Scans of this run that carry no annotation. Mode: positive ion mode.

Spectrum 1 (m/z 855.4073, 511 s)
Major (>15%) | 855.4072
Minor (<15%) | 89.0595, 119.0521, 133.0858, 144.0769, 145.0680, 147.0473, 159.1015, 163.0782, 166.0901, 177.1126, 189.0941, 207.1048, 221.1382, 233.1202, 239.0952, 251.1315, 852.9280

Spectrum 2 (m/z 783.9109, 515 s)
Major (>15%) | 89.0589, 119.0520, 133.0856, 145.0683, 147.0467, 163.0787, 167.0549, 177.1122, 189.0945, 207.1050, 239.0953, 251.1309, 299.0615
Minor (<15%) | 115.0748, 159.1015, 225.0424, 233.1210, 355.0710

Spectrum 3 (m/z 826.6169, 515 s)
Major (>15%) | 89.0585, 115.0745, 119.0519, 133.0852, 145.0686, 147.0465, 163.0794, 167.0550, 177.1130, 207.1044, 225.0423, 239.0957, 251.1309, 269.2466, 300.0609, 311.2940, 312.2988, 744.3389

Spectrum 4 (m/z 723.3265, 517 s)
Major (>15%) | 723.3260
Minor (<15%) | 89.0592, 119.0516, 133.0851, 145.0669, 147.0467, 149.0441, 163.0787, 167.0547, 177.1121, 189.0950, 207.1038, 221.0848, 225.0413, 239.0954, 251.1295, 299.0615

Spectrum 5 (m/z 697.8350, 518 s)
Major (>15%) | 89.0587, 119.0519, 133.0854, 145.0674, 147.0466, 149.0441, 163.0782, 167.0554, 177.1115, 189.0938, 207.1044, 225.0418, 233.1195, 239.0947, 251.1314, 299.0612, 355.0703
Minor (<15%) | 221.0824

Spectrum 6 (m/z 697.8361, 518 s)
Major (>15%) | 89.0588, 119.0517, 133.0857, 145.0678, 147.0469, 149.0446, 163.0785, 167.0554, 177.1113, 189.0939, 207.1047, 221.0828, 225.0436, 239.0954, 251.1307, 299.0626
Minor (<15%) | 159.1012, 355.0692

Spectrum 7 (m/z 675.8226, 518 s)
Major (>15%) | 89.0588, 119.0518, 133.0856, 145.0674, 147.0470, 149.0434, 163.0777, 167.0554, 177.1125, 189.0942, 207.1042, 225.0434, 239.0948, 251.1310, 299.0616
Minor (<15%) | 103.0204, 221.0838, 355.0724

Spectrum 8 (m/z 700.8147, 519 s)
Major (>15%) | 700.8133
Minor (<15%) | 89.0586, 119.0519, 133.0853, 134.0899, 147.0478, 149.0443, 163.0779, 167.0560, 177.1124, 189.0950, 207.1046, 221.0850, 224.1231, 225.0448, 239.0938, 299.0640

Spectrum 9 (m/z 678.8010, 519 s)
Major (>15%) | 678.8009
Minor (<15%) | 89.0589, 119.0522, 133.0857, 145.0679, 147.0470, 149.0446, 163.0780, 167.0553, 177.1124, 189.0938, 207.1041, 225.0428, 239.0955, 251.1298, 299.0622

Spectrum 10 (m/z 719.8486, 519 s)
Major (>15%) | 89.0600, 115.0756, 119.0517, 133.0853, 147.0467, 149.0447, 163.0789, 167.0546, 177.1123, 189.0938, 207.1037, 225.0454, 239.0949, 251.1318, 281.2468, 299.0600, 716.7977, 717.4909

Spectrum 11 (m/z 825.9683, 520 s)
Major (>15%) | 89.0581, 133.0855, 147.0459, 189.0962, 207.1034, 241.2139, 253.2162, 269.2484, 281.2490, 282.2499, 309.2777, 823.5232, 823.9523
Minor (<15%) | 159.0991, 233.1237, 239.0949, 270.2502, 824.3976

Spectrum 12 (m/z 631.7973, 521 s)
Major (>15%) | 89.0590, 103.0208, 119.0522, 133.0861, 145.0681, 147.0466, 149.0447, 163.0779, 167.0554, 189.0924, 195.0504, 207.1042, 225.0415, 239.0950, 251.1303, 299.0610, 629.4826
Minor (<15%) | 168.0558

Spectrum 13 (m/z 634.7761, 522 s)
Major (>15%) | 634.7753
Minor (<15%) | 89.0580, 119.0517, 120.0539, 133.0864, 147.0480, 149.0429, 163.0788, 167.0554, 173.1541, 207.1069, 225.0406, 239.0959, 255.2306, 283.2636, 299.0632, 300.0607, 311.2911

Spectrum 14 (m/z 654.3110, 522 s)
Major (>15%) | 89.0591, 115.0751, 119.0522, 133.0854, 147.0478, 149.0453, 163.0785, 165.0578, 167.0552, 177.1130, 207.1053, 223.0690, 225.0414, 239.0917, 251.1310, 283.2632, 311.2942, 651.4788

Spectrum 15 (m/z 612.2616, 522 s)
Major (>15%) | 612.2606
Minor (<15%) | 89.0589, 95.0838, 119.0528, 133.0866, 147.0451, 149.0451, 163.0765, 167.0560, 168.0570, 207.1049, 225.0456, 239.0941, 283.2663, 293.1754, 361.2336, 609.5097, 610.5095

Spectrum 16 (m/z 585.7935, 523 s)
Major (>15%) | 119.0513, 133.0850, 147.0482, 149.0421, 159.1186, 163.0790, 167.0573, 169.0354, 177.1151, 207.1030, 233.1149, 251.1313, 269.2470, 291.1521, 299.0602, 300.0664, 311.2907, 411.3615

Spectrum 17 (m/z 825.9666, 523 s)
Major (>15%) | 253.2158, 269.2475, 277.2165
Minor (<15%) | 121.0637, 133.0856, 165.0922, 191.1810, 207.1033, 227.1988, 233.1893, 241.2178, 254.2190, 309.2766, 321.2397, 823.4042, 823.4512, 823.5680, 823.9441

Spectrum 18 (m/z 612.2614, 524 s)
Major (>15%) | 167.1052, 255.2293, 276.1644, 283.2648, 293.1784, 609.5084, 610.5119, 612.2605
Minor (<15%) | 89.0579, 97.1001, 119.0552, 149.0948, 195.0973, 223.0623, 239.0993, 269.2472, 309.2822, 609.3564

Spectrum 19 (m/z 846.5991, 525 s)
Major (>15%) | 846.5997
Minor (<15%) | 227.2008, 228.2035, 229.2057, 269.2464, 842.6386, 843.5710, 844.5814, 845.0814

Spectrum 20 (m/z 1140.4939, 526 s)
Major (>15%) | 89.0585, 115.0753, 119.0518, 133.0853, 145.0688, 147.0465, 159.1012, 163.0780, 177.1123, 189.0955, 207.1051, 251.1306, 255.2303, 277.2168, 309.2779, 513.3093, 1138.8118, 1140.4941

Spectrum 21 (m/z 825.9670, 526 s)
Major (>15%) | 117.0907, 177.1114, 227.1997, 241.2146, 253.2165, 269.2473, 270.2522, 277.2152, 281.2469, 283.1762, 297.2809, 299.0610, 309.2798, 822.5822, 823.4618, 823.5822
Minor (<15%) | 87.0425, 822.7417

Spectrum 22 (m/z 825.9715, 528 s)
Major (>15%) | 89.0586, 133.0854, 177.1130, 221.1386, 227.2018, 241.2169, 253.2169, 269.2479, 270.2484, 283.2638, 309.2762, 310.2853, 822.5737, 822.8826, 823.4517, 823.5837, 823.6715, 824.4369

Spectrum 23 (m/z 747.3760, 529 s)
Major (>15%) | 133.0870, 227.2003, 255.2321, 283.2642, 745.5228
Minor (<15%) | 89.0586, 167.0530, 177.1109, 188.1042, 207.1069, 269.2482, 283.1750, 284.2664, 744.3368, 744.4092, 744.8315, 744.8989, 745.4117

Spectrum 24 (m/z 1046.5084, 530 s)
Major (>15%) | 1046.5076
Minor (<15%) | 89.0586, 119.0514, 133.0860, 144.0779, 147.0483, 163.0775, 166.0891, 177.1123, 188.1026, 189.0938, 207.1042, 251.1315, 255.2309, 1043.0259, 1043.5278, 1044.0281, 1044.5239

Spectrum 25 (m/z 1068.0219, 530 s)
Major (>15%) | 133.0865, 1068.0198
Minor (<15%) | 89.0585, 147.0462, 163.0789, 166.0899, 177.1126, 188.1000, 189.0932, 207.1045, 233.1205, 283.1748, 283.2645, 980.4676, 980.9625, 1065.0383, 1065.5391, 1066.0477

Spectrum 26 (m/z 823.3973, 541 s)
Major (>15%) | 89.0587, 115.0747, 119.0519, 133.0857, 145.0676, 147.0469, 159.1004, 163.0777, 166.0876, 167.0551, 177.1118, 189.0944, 207.1040, 221.1360, 239.0936, 251.1315, 299.0610, 355.0693

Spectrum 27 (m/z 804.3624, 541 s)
Major (>15%) | 804.3616
Minor (<15%) | 89.0595, 119.0517, 133.0855, 144.0751, 145.0685, 147.0467, 149.0450, 163.0780, 167.0558, 177.1116, 189.0938, 207.1039, 225.0417, 239.0952, 251.1309, 299.0615, 355.0691

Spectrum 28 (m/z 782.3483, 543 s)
Major (>15%) | 255.2318, 782.3475
Minor (<15%) | 89.0590, 119.0521, 133.0854, 145.0655, 147.0466, 163.0785, 167.0545, 177.1136, 207.1037, 225.0442, 239.0935, 269.2462, 277.2133, 299.0609, 779.3558, 780.4427

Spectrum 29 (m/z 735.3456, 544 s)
Major (>15%) | 89.0595, 119.0517, 133.0856, 145.0682, 147.0469, 149.0446, 163.0782, 167.0548, 177.1118, 189.0939, 207.1043, 225.0420, 239.0948, 251.1311, 299.0619, 355.0703
Minor (<15%) | 159.1012, 269.2458

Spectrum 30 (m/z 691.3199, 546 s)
Major (>15%) | 89.0588, 119.0518, 133.0850, 145.0675, 147.0469, 149.0449, 163.0780, 167.0555, 177.1116, 189.0934, 207.1047, 225.0442, 239.0947, 251.1312, 299.0621, 355.0705
Minor (<15%) | 148.0510, 269.2468

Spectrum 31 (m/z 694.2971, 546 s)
Major (>15%) | 694.2969
Minor (<15%) | 89.0589, 119.0514, 133.0851, 147.0471, 163.0784, 167.0551, 177.1126, 207.1048, 221.0830, 239.0952, 255.2323, 269.2441, 299.0629, 692.3943

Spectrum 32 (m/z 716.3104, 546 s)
Major (>15%) | 716.3082
Minor (<15%) | 89.0592, 117.0909, 119.0525, 133.0849, 147.0470, 163.0790, 167.0551, 173.1496, 177.1113, 207.1047, 233.1242, 239.0948, 255.2308, 269.2485, 270.2515, 281.2480, 714.4074

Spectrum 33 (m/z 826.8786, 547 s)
Major (>15%) | 207.1065, 255.2320, 283.2634, 284.2669, 311.2938, 825.3774, 826.8771
Minor (<15%) | 89.0595, 119.0500, 133.0855, 147.0465, 163.0771, 177.1148, 251.1306, 269.2448, 823.6163, 824.6257, 824.9645

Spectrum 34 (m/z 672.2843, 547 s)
Major (>15%) | 672.2825
Minor (<15%) | 89.0595, 119.0519, 133.0870, 147.0463, 148.0505, 163.0783, 167.0543, 207.1067, 227.2003, 239.0956, 255.2320, 269.2470, 281.2466, 283.2581, 669.5017, 669.5476, 670.3860

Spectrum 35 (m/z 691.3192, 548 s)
Major (>15%) | 89.0571, 119.0514, 133.0857, 145.0676, 147.0469, 163.0789, 167.0558, 177.1125, 207.1049, 225.0419, 239.0965, 269.2468, 270.2521, 281.2473, 297.2788, 299.0644, 309.2793, 689.5097

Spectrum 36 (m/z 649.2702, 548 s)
Major (>15%) | 649.2700
Minor (<15%) | 89.0568, 103.0205, 119.0522, 133.0861, 147.0455, 163.0817, 167.0540, 169.0528, 177.1124, 207.1029, 239.0918, 255.2290, 269.2431, 283.2581, 309.2819, 646.4690, 647.4781

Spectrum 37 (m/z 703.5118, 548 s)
Major (>15%) | 703.5117
Minor (<15%) | 177.1115, 199.1684, 227.2020, 251.1291, 255.2305, 256.2357, 257.2387, 269.2486, 591.3841, 700.3829, 700.5458, 701.3962, 701.4979, 701.5513, 701.8941

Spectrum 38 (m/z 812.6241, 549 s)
Major (>15%) | 281.2485, 282.2516, 283.2620, 812.6232
Minor (<15%) | 107.0861, 121.0639, 133.0847, 165.0907, 207.1048, 219.2111, 233.1898, 267.2325, 269.2484, 277.2163, 284.2646, 325.2733, 810.4677, 810.9677

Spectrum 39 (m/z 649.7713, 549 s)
Major (>15%) | 255.2319, 649.7710
Minor (<15%) | 89.0609, 119.0521, 133.0831, 145.0669, 163.0758, 167.0553, 239.0941, 269.2437, 281.2464, 283.2636, 363.2134, 646.4750, 647.3680, 647.4291, 647.4795, 647.5289

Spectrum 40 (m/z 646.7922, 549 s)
Major (>15%) | 89.0591, 119.0520, 133.0884, 161.1321, 167.0541, 207.1043, 225.1063, 227.2024, 233.0752, 239.0980, 281.2467, 283.2634, 299.0618, 309.2781, 333.1635, 643.4340, 644.4428, 644.4911

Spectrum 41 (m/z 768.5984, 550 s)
Major (>15%) | 281.2480, 282.2510
Minor (<15%) | 121.0653, 121.1004, 135.1168, 147.0800, 165.0900, 219.2118, 233.1900, 237.2213, 269.2489, 277.2163, 283.2560, 768.5970

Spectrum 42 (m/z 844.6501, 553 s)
Major (>15%) | 269.2478, 270.2512, 283.2624, 309.2793
Minor (<15%) | 89.0596, 133.0846, 147.0459, 165.0911, 177.1115, 207.1046, 233.1897, 255.2318, 277.2167, 281.2455, 310.2838, 313.2752, 321.2413, 844.6503

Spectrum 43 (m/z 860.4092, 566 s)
Major (>15%) | 89.0591, 119.0522, 133.0858, 145.0680, 147.0474, 159.1019, 163.0785, 167.0558, 177.1124, 189.0946, 207.1047, 239.0955, 251.1305, 283.2626
Minor (<15%) | 149.0450, 225.0433, 299.0620, 355.0690

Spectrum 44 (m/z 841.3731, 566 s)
Major (>15%) | 841.3734
Minor (<15%) | 89.0593, 119.0524, 133.0860, 145.0674, 147.0473, 149.0450, 163.0777, 167.0557, 177.1120, 189.0945, 207.1047, 225.0427, 239.0953, 251.1306, 281.2472, 839.4731, 839.6561

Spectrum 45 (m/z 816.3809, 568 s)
Major (>15%) | 89.0591, 119.0519, 133.0855, 145.0670, 147.0467, 163.0782, 167.0554, 177.1125, 189.0939, 207.1043, 239.0942, 251.1304, 283.2630, 284.2661, 299.0621, 355.0698, 814.6365
Minor (<15%) | 149.0448

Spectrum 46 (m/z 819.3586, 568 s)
Major (>15%) | 819.3583
Minor (<15%) | 89.0590, 119.0518, 133.0856, 147.0468, 149.0435, 163.0780, 167.0556, 177.1113, 189.0947, 207.1047, 221.0849, 239.0946, 251.1298, 281.2473, 283.2616, 309.2773, 817.4575

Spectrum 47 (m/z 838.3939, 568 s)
Major (>15%) | 89.0589, 119.0515, 133.0854, 145.0667, 147.0468, 159.1013, 163.0780, 167.0550, 177.1122, 189.0938, 207.1044, 239.0947, 251.1299, 281.2456, 309.2788, 355.0675
Minor (<15%) | 149.0444, 225.0430

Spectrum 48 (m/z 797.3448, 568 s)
Major (>15%) | 797.3453
Minor (<15%) | 89.0587, 119.0521, 133.0852, 145.0671, 147.0468, 149.0437, 163.0782, 167.0563, 177.1118, 189.0931, 207.1048, 225.0437, 239.0947, 251.1300, 281.2458, 309.2781, 795.4447

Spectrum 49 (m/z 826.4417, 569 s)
Major (>15%) | 89.0588, 119.0510, 133.0854, 167.0563, 177.1138, 189.0955, 207.1043, 255.2326, 269.2476, 281.2457, 283.2625, 299.0596, 307.2635, 309.2760, 796.3452, 797.3429, 824.4568, 826.4387

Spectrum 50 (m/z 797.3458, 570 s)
Major (>15%) | 797.3450
Minor (<15%) | 89.0587, 119.0521, 133.0856, 145.0674, 147.0468, 163.0775, 167.0550, 207.1037, 225.0424, 239.0955, 251.1300, 281.2479, 299.0598, 309.2778, 310.2843, 795.4460, 795.6315

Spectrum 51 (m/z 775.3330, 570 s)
Major (>15%) | 775.3325
Minor (<15%) | 89.0593, 119.0518, 133.0858, 147.0470, 149.0441, 163.0784, 167.0552, 177.1122, 207.1042, 225.0431, 239.0946, 251.1313, 281.2470, 283.2630, 284.2652, 309.2801, 773.4315

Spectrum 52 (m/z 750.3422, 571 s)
Major (>15%) | 89.0590, 115.0751, 119.0518, 133.0856, 145.0680, 147.0468, 149.0454, 163.0781, 167.0552, 177.1121, 189.0933, 207.1046, 225.0437, 239.0940, 251.1307, 281.2470, 299.0616, 309.2788

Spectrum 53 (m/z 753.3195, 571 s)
Major (>15%) | 753.3188
Minor (<15%) | 89.0588, 119.0517, 133.0853, 145.0678, 147.0470, 163.0777, 167.0557, 177.1114, 207.1047, 239.0955, 255.2319, 281.2469, 283.2597, 299.0620, 309.2779, 750.9371, 751.4188

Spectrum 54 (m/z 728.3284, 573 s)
Major (>15%) | 281.2472, 283.2632, 284.2668, 725.5890, 726.5900
Minor (<15%) | 89.0589, 119.0526, 133.0848, 147.0468, 163.0774, 167.0551, 207.1052, 233.1900, 239.0930, 277.2165, 282.2506, 309.2796, 725.3942

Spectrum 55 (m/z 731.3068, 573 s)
Major (>15%) | 283.2635, 729.4059, 731.3062
Minor (<15%) | 89.0595, 119.0526, 133.0856, 147.0456, 207.1050, 225.0423, 227.2024, 239.0963, 255.2324, 281.2477, 284.2681, 309.2793, 727.5920, 728.4243, 728.9167

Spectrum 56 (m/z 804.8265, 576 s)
Major (>15%) | 804.8250
Minor (<15%) | 89.0593, 119.0522, 133.0856, 147.0470, 163.0780, 167.0547, 177.1119, 189.0930, 207.1044, 239.0956, 251.1310, 269.2473, 281.2471, 801.5856, 802.4459, 802.5888, 802.9467

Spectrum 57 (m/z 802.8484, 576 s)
Major (>15%) | 89.0591, 119.0519, 133.0854, 145.0680, 147.0469, 149.0447, 163.0790, 167.0552, 177.1121, 189.0943, 207.1037, 221.1348, 225.0432, 239.0946, 251.1303, 281.2475, 299.0627, 309.2798

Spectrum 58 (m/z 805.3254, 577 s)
Major (>15%) | 805.3253
Minor (<15%) | 89.0591, 119.0523, 133.0847, 147.0471, 163.0778, 167.0551, 207.1044, 227.2003, 239.0955, 251.1298, 255.2320, 269.2474, 281.2459, 283.2630, 802.4462, 802.9460, 803.4292

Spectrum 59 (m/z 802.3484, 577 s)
Major (>15%) | 89.0590, 119.0519, 133.0855, 145.0678, 147.0470, 163.0786, 167.0551, 177.1123, 189.0943, 207.1046, 208.1051, 225.0423, 239.0943, 251.1306, 281.2470, 295.2623, 299.0618, 309.2790

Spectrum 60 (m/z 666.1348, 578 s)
Major (>15%) | 233.1752, 255.2321, 283.2611, 284.2661, 309.2817, 351.2233, 389.2512, 409.2690, 447.2906, 467.3053, 496.3309, 505.3357, 563.3767, 621.4171, 663.3682, 663.8664, 664.2623, 664.3626

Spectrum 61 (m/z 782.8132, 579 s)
Major (>15%) | 782.8129
Minor (<15%) | 89.0591, 119.0513, 133.0859, 147.0475, 163.0784, 167.0547, 177.1130, 189.0926, 207.1048, 251.1323, 255.2321, 269.2473, 281.2478, 283.2634, 297.2797, 780.4316, 780.9327

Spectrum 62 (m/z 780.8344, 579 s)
Major (>15%) | 89.0593, 119.0520, 133.0853, 145.0690, 147.0468, 163.0784, 167.0559, 177.1125, 189.0933, 207.1051, 239.0938, 251.1310, 255.2331, 269.2471, 281.2472, 283.2610, 297.2791, 309.2792

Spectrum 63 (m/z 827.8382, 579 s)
Major (>15%) | 269.2470, 297.2794, 825.4443, 825.9427, 826.3358, 827.8372
Minor (<15%) | 119.0518, 133.0857, 147.0466, 163.0771, 207.1049, 255.2302, 281.2480, 282.2501, 283.2626, 298.2815, 824.4542, 824.9540

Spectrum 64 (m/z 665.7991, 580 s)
Major (>15%) | 117.0900, 175.1337, 255.2321, 283.2641, 309.2797, 313.1960, 331.2108, 389.2459, 409.2649, 409.7675, 447.2883, 505.3350, 563.3754, 621.4141, 663.3663, 663.5487, 663.8651
Minor (<15%) | 448.2975

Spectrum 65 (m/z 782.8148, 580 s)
Major (>15%) | 782.8137
Minor (<15%) | 89.0583, 119.0521, 133.0870, 147.0465, 163.0784, 167.0554, 177.1122, 207.1058, 239.0945, 251.1332, 255.2342, 269.2493, 281.2476, 283.2627, 297.2785, 780.4336, 780.9330

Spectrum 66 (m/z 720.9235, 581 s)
Major (>15%) | 255.2333, 269.2482, 283.2638, 284.2660
Minor (<15%) | 89.0571, 119.0527, 133.0855, 163.0791, 177.1111, 227.2020, 241.2162, 256.2335, 270.2503, 281.2477, 285.2705, 297.2787, 311.2954, 355.0701

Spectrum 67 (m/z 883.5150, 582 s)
Major (>15%) | 133.0862, 255.2327, 256.2365, 269.2487, 283.2642, 284.2681
Minor (<15%) | 89.0601, 119.0535, 145.0687, 163.0802, 177.1125, 189.0957, 207.1058, 227.1994, 241.2158, 251.1329, 270.2511, 311.2975

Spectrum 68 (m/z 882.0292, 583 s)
Major (>15%) | 133.0858, 255.2323, 256.2357, 269.2483, 283.2642, 284.2677
Minor (<15%) | 89.0604, 147.0478, 159.1016, 177.1132, 189.0950, 207.1049, 227.2030, 241.2156, 251.1326, 270.2508, 307.2636, 311.2943

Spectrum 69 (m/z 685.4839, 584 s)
Major (>15%) | 683.5433
Minor (<15%) | 117.0919, 233.1740, 281.2466, 331.2107, 371.2380, 389.2512, 409.2664, 438.2890, 447.2952, 467.3083, 496.3267, 505.3343, 563.3796, 564.3776, 621.4199, 679.4597, 682.5654

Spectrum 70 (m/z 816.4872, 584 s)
Major (>15%) | 255.2318, 269.2477, 283.2632, 284.2670
Minor (<15%) | 89.0597, 119.0511, 133.0855, 147.0479, 163.0775, 207.1045, 251.1316, 270.2506, 297.2783, 307.2605, 311.2944, 731.3319, 813.3944, 814.5695

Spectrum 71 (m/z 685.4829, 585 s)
Major (>15%) | 175.1319, 380.7454, 389.2516, 409.2671, 438.7896, 447.2921, 505.3341, 563.3749, 621.4186, 679.4606, 682.5660, 683.5435
Minor (<15%) | 117.0915, 313.1972, 331.2078, 467.3103, 496.3284, 525.3488

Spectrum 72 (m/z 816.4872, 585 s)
Major (>15%) | 255.2316, 269.2477, 283.2631, 284.2666
Minor (<15%) | 89.0596, 119.0517, 133.0859, 147.0466, 163.0788, 207.1039, 208.1073, 251.1299, 256.2346, 270.2487, 297.2786, 299.0618, 311.2947, 775.3508

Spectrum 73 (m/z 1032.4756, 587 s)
Major (>15%) | 133.0860, 1032.4752
Minor (<15%) | 89.0584, 115.0743, 119.0516, 144.0770, 145.0682, 147.0470, 159.1018, 163.0780, 177.1123, 189.0936, 207.1047, 251.1316, 1028.9950, 1029.4998, 1029.9950, 1030.4980

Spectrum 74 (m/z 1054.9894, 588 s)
Major (>15%) | 133.0862, 1053.4868, 1054.9877
Minor (<15%) | 89.0587, 119.0525, 144.0770, 147.0467, 159.1016, 163.0790, 166.0906, 177.1120, 189.0952, 207.1048, 251.1323, 1051.5123, 1052.0106, 1052.5116, 1053.0099

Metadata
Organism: Homo sapiens
Acquired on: maXis
Preparation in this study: Skin sampled with 50% ethanol-soaked cotton swabs, extracted with 100% methanol, internal standards sulfamethizole and sulfachloropyridazine; reverse-phase C18 LC-MS, ESI positive, maXis Impact HD.
Treatment: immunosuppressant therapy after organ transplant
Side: Left
Clinical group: transplant recipients, chronic illness
Extract: methanol 100%
Material: hand skin swab
Time: clinic visit
Method: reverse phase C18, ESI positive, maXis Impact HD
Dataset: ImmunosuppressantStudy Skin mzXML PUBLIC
